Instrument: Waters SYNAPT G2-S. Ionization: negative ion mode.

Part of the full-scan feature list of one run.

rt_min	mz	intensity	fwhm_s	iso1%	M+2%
1.82	246.098	2.2e3	3	-	-
1.82	333.027	2.2e3	5	-	-
1.82	193.035	2.2e3	8	-	-
1.82	236.059	2.1e3	4	-	-
1.82	196.062	1.8e3	5	-	-
1.82	193.051	1.6e3	5	-	-
1.82	301.140	1.6e3	7	-	-
1.82	305.086	9.8e2	6	-	-
1.82	178.051	8.7e2	6	-	-
1.82	154.051	6.2e2	7	-	-
1.84	282.064	5.3e3	4	-	-
1.84	275.112	4.0e3	7	-	-
1.84	313.056	3.6e3	7	-	-
1.84	215.997	3.5e3	5	-	-
1.84	352.102	3.2e3	6	-	-
1.84	322.096	3.0e3	5	-	-
1.84	371.096	2.7e3	5	-	-
1.84	495.146	2.6e3	5	-	-
1.84	162.055	2.6e3	5	-	-
1.84	241.035	2.5e3	6	-	-
1.84	244.082	2.2e3	7	-	-
1.84	277.119	2.1e3	6	-	-
1.84	419.025	1.4e3	6	-	-
1.84	443.118	1.1e3	6	-	-
1.87	245.012	5.5e3	4	-	-
1.87	128.035	5.4e3	4	-	-
1.87	291.017	5.4e3	5	-	-
1.87	194.045	4.0e3	11	-	-
1.87	176.037	3.6e3	5	-	-
1.87	255.991	2.5e3	4	-	-
1.87	366.119	2.1e3	7	-	-
1.87	272.023	1.3e3	7	-	-
1.88	332.043	4.2e3	7	-	-
1.88	248.971	8.9e2	5	-	-
1.88	319.011	7.2e2	6	-	-
1.88	284.989	4.8e2	5	-	-
1.90	484.979	5.3e3	5	-	-
1.90	278.069	3.4e3	8	12	-
1.90	303.017	3.1e3	6	-	-
1.90	682.107	1.5e3	5	-	-
1.90	321.063	1.2e3	10	-	-
1.92	137.024	5.7e3	5	-	-
1.92	415.085	4.8e3	5	-	-
1.92	287.022	3.2e3	4	-	-
1.92	407.062	3.1e3	6	-	-
1.92	227.103	3.0e3	5	-	-
1.92	226.017	2.1e3	4	-	-
1.92	297.055	2.0e3	3	-	-
1.92	347.132	1.4e3	8	-	-
1.92	243.134	1.2e3	7	-	-
1.92	545.056	9.9e2	6	-	-
1.93	308.116	5.5e3	4	-	-
1.93	275.022	5.0e3	4	-	-
1.93	206.046	4.3e3	4	-	-
1.93	284.124	1.8e3	12	-	-
1.93	285.145	1.6e3	3	-	-
1.93	359.092	1.5e3	6	-	-
1.93	363.126	9.6e2	8	-	-
1.95	162.056	4.5e3	4	-	-
1.95	192.984	1.6e3	4	-	-
1.95	189.377	1.3e3	4	-	-
1.95	263.022	1.3e3	6	-	-
1.95	421.042	9.4e2	7	-	-
1.95	382.054	9.0e2	5	-	-
1.95	331.096	5.4e2	12	-	-
1.97	395.026	5.2e3	5	-	-
1.97	249.006	4.7e3	6	-	-
1.97	309.009	3.1e3	5	-	-
1.97	284.025	2.9e3	5	-	-
1.97	176.986	2.2e3	3	-	-
1.97	234.078	2.1e3	5	-	-
1.97	429.046	2.0e3	3	-	-
1.97	234.992	5.3e2	4	-	-
1.99	333.117	2.5e3	4	-	-
1.99	176.037	1.9e3	4	-	-
1.99	319.098	1.4e3	6	-	-
1.99	389.142	1.3e3	4	-	-
1.99	327.070	9.4e2	4	-	-
1.99	307.048	7.1e2	9	-	-
1.99	337.053	4.4e2	8	-	-
2.00	300.017	5.7e3	6	-	-
2.00	355.065	5.6e3	10	-	-
2.00	149.027	4.7e3	4	-	-
2.00	244.976	4.7e3	5	-	-
2.00	429.100	2.8e3	5	-	-
2.00	276.090	2.7e3	5	-	-
2.00	419.188	2.6e3	5	-	-
2.00	193.035	2.6e3	6	-	-
2.00	197.045	2.6e3	4	-	-
2.00	277.002	2.5e3	5	-	-
2.00	543.040	2.4e3	6	-	-
2.00	162.023	2.3e3	7	-	-
2.00	403.194	2.2e3	4	-	-
2.00	128.035	1.8e3	7	-	-
2.00	165.019	1.8e3	9	-	-
2.00	233.102	1.3e3	7	-	-
2.00	136.040	1.2e3	5	-	-
2.00	209.030	1.2e3	8	-	-
2.00	322.095	9.3e2	7	-	-
2.00	291.053	9.1e2	11	-	-
2.00	252.978	7.6e2	5	-	-
2.00	361.147	7.5e2	13	-	-
2.00	147.030	6.9e2	17	-	-
2.00	262.073	5.7e2	7	-	-
2.02	313.055	4.1e3	5	-	-
2.02	234.973	3.7e3	7	-	-
2.02	252.087	3.1e3	4	-	-
2.02	343.101	3.1e3	4	-	-
2.02	417.173	2.6e3	10	-	-
2.02	261.087	2.5e3	4	-	-
2.02	150.056	2.4e3	5	-	-
2.02	124.007	1.6e3	9	-	-
2.02	152.043	1.6e3	9	-	-
2.02	121.029	1.4e3	6	-	-
2.02	348.110	1.3e3	7	-	-
2.02	325.096	1.3e3	5	-	-
2.02	715.220	1.0e3	8	-	-
2.02	161.025	8.9e2	5	-	-
2.02	286.038	8.3e2	9	-	-
2.02	369.026	7.8e2	16	-	-
2.02	431.151	7.8e2	8	-	-
2.02	416.162	7.3e2	7	-	-
2.02	143.071	5.8e2	5	-	-
2.02	297.060	4.7e2	7	-	-
2.02	129.019	4.5e2	7	-	-
2.05	222.077	4.6e3	5	-	-
2.05	329.086	3.6e3	5	-	-
2.05	178.984	2.1e3	5	-	-
2.05	199.007	2.1e3	7	-	-
2.05	289.001	1.9e3	11	-	-
2.05	375.083	1.3e3	5	-	-
2.05	338.127	1.1e3	7	-	-
2.05	607.128	7.9e2	7	-	-
2.05	445.074	6.9e2	10	-	-
2.07	350.125	5.6e3	6	-	-
2.07	149.061	4.5e3	3	-	-
2.07	229.017	4.2e3	6	-	-
2.07	133.029	3.3e3	3	-	-
2.07	457.178	2.6e3	7	-	-
2.07	190.054	2.4e3	6	-	-
2.07	177.019	2.3e3	6	-	-
2.07	209.045	1.5e3	6	-	-
2.07	290.033	1.4e3	7	-	-
2.08	365.142	4.1e3	5	-	-
2.08	191.034	3.7e3	4	-	-
2.08	511.051	3.5e3	4	-	-
2.08	195.065	3.1e3	6	-	-
2.08	324.056	2.6e3	3	-	-
2.08	256.975	2.4e3	6	-	-
2.08	253.070	2.3e3	4	-	-
2.08	338.088	2.3e3	3	-	-
2.08	290.069	2.2e3	5	-	-
2.08	356.096	2.2e3	6	-	-
2.08	123.008	2.2e3	6	-	-
2.08	159.031	9.3e2	7	-	-
2.08	257.012	8.8e2	5	-	-
2.08	103.003	7.3e2	10	-	-
2.08	347.081	5.3e2	12	-	-
2.10	291.017	5.7e3	4	-	-
2.10	582.085	3.5e3	4	-	-
2.10	387.126	3.3e3	5	-	-
2.10	231.991	3.0e3	4	-	-
2.10	389.178	2.7e3	9	-	-
2.10	269.044	2.2e3	6	-	-
2.10	332.079	2.0e3	3	-	-
2.10	232.028	8.4e2	12	-	-
2.10	302.070	7.1e2	14	-	-
2.10	349.000	5.7e2	10	-	-
2.10	349.057	5.2e2	4	-	-
2.12	383.096	2.5e3	6	-	-
2.12	277.001	2.4e3	4	-	-
2.12	869.136	2.0e3	5	-	-
2.12	264.983	1.8e3	7	-	-
2.12	429.137	8.2e2	16	-	-
2.12	218.013	6.1e2	12	-	-
2.13	315.016	3.8e3	4	-	-
2.13	161.043	3.8e3	7	-	-
2.13	633.179	3.5e3	6	-	-
2.13	266.993	3.0e3	4	-	-
2.13	709.100	2.5e3	3	-	-
2.13	167.035	2.1e3	4	-	-
2.13	703.193	2.0e3	4	-	-
2.13	123.045	2.0e3	3	-	-
2.13	245.225	1.9e3	3	-	-
2.13	311.071	1.4e3	7	-	-
2.13	435.125	1.2e3	7	-	-
2.13	189.113	9.4e2	9	-	-
2.13	192.981	8.1e2	5	-	-
2.13	147.045	7.3e2	8	-	-
2.13	501.104	6.3e2	7	-	-
2.15	137.060	3.3e3	4	-	-
2.15	317.032	3.1e3	7	-	-
2.15	527.045	3.0e3	5	-	-
2.15	594.144	2.9e3	5	-	-
2.15	274.986	2.2e3	4	-	-
2.15	299.021	1.5e3	4	-	-
2.15	391.123	1.5e3	4	-	-
2.15	259.117	1.2e3	9	-	-
2.15	335.116	9.6e2	7	-	-
2.17	181.050	5.4e3	5	-	-
2.17	220.061	3.6e3	4	-	-
2.17	646.117	3.4e3	3	-	-
2.17	241.119	3.3e3	5	-	-
2.17	457.178	2.9e3	4	-	-
2.17	176.017	2.9e3	4	-	-
2.17	278.106	2.8e3	5	-	-
2.17	405.209	2.6e3	6	-	-
2.17	495.972	2.0e3	3	-	-
2.17	720.147	1.1e3	7	-	-
2.17	661.172	9.4e2	5	-	-
2.17	240.981	7.4e2	7	-	-
2.17	683.134	3.9e2	8	-	-
2.19	375.128	4.0e3	5	-	-
2.19	425.008	3.8e3	5	-	-
2.19	278.999	3.3e3	7	-	-
2.19	628.164	2.3e3	4	-	-
2.19	467.118	1.9e3	3	-	-
2.19	178.087	1.8e3	4	-	-
2.19	385.111	1.6e3	6	-	-
2.19	458.018	1.4e3	7	-	-
2.19	593.065	1.3e3	7	-	-
2.19	212.448	1.3e3	7	-	-
2.19	445.073	1.2e3	8	-	-
2.19	357.118	1.2e3	5	-	-
2.19	334.095	1.2e3	8	-	-
2.19	339.052	7.4e2	7	-	-
2.19	212.348	6.4e2	9	-	-
2.20	561.134	5.2e3	5	-	-
2.20	463.085	4.8e3	4	-	-
2.20	348.128	4.1e3	7	-	-
2.20	230.103	3.6e3	5	-	-
2.20	462.964	3.1e3	6	24	18
2.20	435.138	2.0e3	6	-	-
2.20	172.098	1.1e3	9	-	-
2.20	212.422	9.6e2	7	-	-
2.20	212.458	9.4e2	7	-	-
2.20	287.055	9.0e2	7	-	-
2.20	734.159	7.4e2	5	-	-
2.20	254.981	6.8e2	29	-	-
2.20	128.035	6.1e2	5	-	-
2.20	304.084	5.9e2	16	-	-
2.23	257.048	4.8e3	4	-	-
2.23	270.007	4.4e3	5	-	-
2.23	188.093	2.5e3	5	-	-
2.23	303.053	2.1e3	7	-	-
2.23	600.133	1.7e3	4	-	-
2.23	279.100	1.7e3	7	-	-
2.23	345.117	1.7e3	9	-	-
2.23	662.111	1.5e3	6	-	-
2.23	216.981	1.5e3	13	-	-
2.23	333.117	1.3e3	7	-	-
2.23	226.017	1.3e3	4	-	-
2.23	336.111	1.2e3	9	-	-
2.23	630.178	9.5e2	6	-	-
2.23	405.132	7.8e2	9	-	-
2.23	285.133	4.1e2	10	-	-
2.25	193.035	5.4e3	5	-	-
2.25	513.066	4.8e3	4	24	-
2.25	327.106	3.2e3	9	-	-
2.25	609.139	2.0e3	4	-	-
2.25	178.027	1.5e3	8	-	-
2.25	647.168	1.2e3	7	-	-
2.25	623.113	7.3e2	8	-	-
2.25	103.003	6.9e2	8	-	-
2.27	214.108	1.4e3	14	-	-
2.27	223.062	1.1e3	8	-	-
2.27	334.132	1.0e3	5	-	-
2.27	614.182	7.6e2	9	-	-
2.27	150.056	6.3e2	13	-	-
2.27	428.041	3.8e2	20	-	-
2.28	335.132	3.3e3	4	-	-
2.28	413.088	3.1e3	4	-	-
2.28	377.142	1.9e3	10	-	-
2.28	320.116	1.5e3	9	-	-
2.28	529.059	1.5e3	5	-	-
2.28	566.244	1.5e3	4	-	-
2.28	343.100	1.4e3	5	-	-
2.28	345.154	1.3e3	9	-	-
2.28	149.060	1.3e3	8	-	-
2.28	543.039	1.3e3	6	-	-
2.28	379.159	1.2e3	13	-	-
2.28	367.105	1.1e3	5	-	-
2.28	348.108	1.1e3	3	-	-
2.28	445.205	8.1e2	6	-	-
2.28	433.169	8.0e2	12	-	-
2.28	190.018	7.8e2	14	-	-
2.28	288.089	6.5e2	22	-	-
2.28	264.090	5.0e2	7	-	-
2.28	373.148	4.9e2	10	-	-
2.30	167.035	4.0e3	5	-	-
2.30	371.131	3.0e3	5	-	-
2.30	294.100	2.9e3	3	-	-
2.30	383.040	1.7e3	5	-	-
2.30	111.009	8.0e2	13	-	-
2.30	180.038	5.0e2	8	-	-
2.32	318.100	4.9e3	4	-	-
2.32	321.153	4.4e3	7	-	-
2.32	423.141	4.2e3	4	-	-
2.32	263.022	3.9e3	3	-	-
2.32	207.066	3.0e3	4	-	-
2.32	248.095	2.5e3	6	-	-
2.32	639.222	2.3e3	3	-	-
2.32	378.156	2.3e3	9	-	-
2.32	242.103	1.2e3	6	-	-
2.32	351.017	1.0e3	9	-	-
2.32	161.025	6.4e2	4	-	-
2.32	209.045	4.9e2	12	-	-
2.32	394.114	3.1e2	4	-	-
2.33	417.174	4.8e3	4	16	-
2.33	549.250	2.9e3	3	-	-
2.33	355.136	2.7e3	5	-	-
2.33	461.069	2.3e3	7	-	-
2.33	595.123	1.7e3	3	-	-
2.33	329.085	1.5e3	5	-	-
2.33	344.180	1.4e3	6	-	-
2.33	260.113	9.5e2	11	-	-
2.33	273.076	9.2e2	7	-	-
2.33	362.125	9.1e2	7	-	-
2.33	568.108	5.0e2	8	-	-
2.35	449.105	5.6e3	4	22	-
2.35	330.065	5.3e3	7	-	-
2.35	427.067	4.3e3	7	21	-
2.35	551.145	3.6e3	3	-	-
2.35	405.211	3.3e3	6	29	-
2.35	153.019	3.1e3	4	-	-
2.35	337.148	2.7e3	3	-	-
2.35	181.014	2.0e3	3	-	-
2.35	229.017	1.7e3	7	-	-
2.35	192.066	1.6e3	7	-	-
2.35	228.123	1.5e3	6	-	-
2.35	137.024	1.3e3	17	-	-
2.35	297.060	1.3e3	7	-	-
2.35	369.114	1.1e3	3	-	-
2.35	375.164	9.7e2	9	-	-
2.35	443.188	8.1e2	9	-	-
2.35	376.144	7.9e2	9	-	-
2.35	169.014	7.1e2	7	-	-
2.37	211.061	4.7e3	5	13	-
2.37	261.043	4.0e3	5	-	-
2.37	290.105	3.8e3	7	-	-
2.37	147.045	3.0e3	7	-	-
2.37	352.141	2.6e3	4	-	-
2.37	609.140	2.1e3	6	-	-
2.37	167.071	1.2e3	6	-	-
2.37	383.135	1.0e3	6	-	-
2.37	329.120	7.5e2	6	-	-
2.37	128.035	5.9e2	8	-	-
2.37	249.008	3.8e2	18	-	-
2.39	399.036	3.2e3	5	-	-
2.39	523.176	2.5e3	4	-	-
2.39	169.086	2.2e3	5	-	-
2.39	331.137	2.1e3	7	-	-
2.39	419.190	1.6e3	5	-	-
2.39	370.112	1.4e3	6	-	-
2.39	190.051	1.3e3	7	-	-
2.39	230.013	1.1e3	5	-	-
2.39	378.030	7.8e2	6	-	-
2.39	261.133	6.5e2	15	-	-
2.39	181.087	5.6e2	7	-	-
2.39	274.074	5.6e2	10	-	-
2.41	306.100	2.1e3	18	-	-
2.41	272.149	1.5e3	6	-	-
2.41	285.134	1.2e3	8	-	-
2.41	239.070	1.2e3	7	-	-
2.41	228.087	1.1e3	7	-	-
2.41	627.144	9.9e2	7	-	-
2.41	596.132	6.9e2	7	-	-
2.41	392.136	5.6e2	12	-	-
2.41	871.158	5.4e2	7	-	-
2.41	374.126	4.2e2	11	-	-
2.43	279.017	4.5e3	4	-	-
2.43	203.128	2.1e3	4	-	-
2.43	258.134	2.0e3	8	-	-
2.43	361.111	2.0e3	8	-	-
2.43	252.088	1.9e3	9	-	-
2.43	511.050	1.6e3	8	47	-
2.43	199.097	1.5e3	7	-	-
2.43	565.115	1.4e3	3	-	-
2.43	245.138	9.5e2	3	-	-
2.43	349.000	4.6e2	13	-	-
2.43	205.984	4.4e2	10	-	-
2.45	266.994	2.9e3	20	8	-
2.45	463.084	2.6e3	4	-	-
2.45	367.011	2.4e3	15	20	-
2.45	287.055	1.8e3	6	32	-
2.45	171.103	1.6e3	7	-	-
2.45	651.113	1.5e3	5	-	-
2.45	359.132	1.4e3	7	-	-
2.45	351.127	7.9e2	8	-	-
2.45	233.012	6.7e2	6	-	-
2.45	360.142	5.2e2	10	-	-
2.45	229.108	5.0e2	13	-	-
2.45	364.960	4.4e2	15	-	-
2.45	290.999	4.4e2	9	-	-
2.47	446.991	4.7e3	6	18	11
2.47	480.000	4.5e3	7	18	14
2.47	139.040	3.5e3	7	-	-
2.47	257.011	2.2e3	7	-	-
2.47	276.090	2.2e3	4	-	-
2.47	333.154	1.8e3	4	-	-
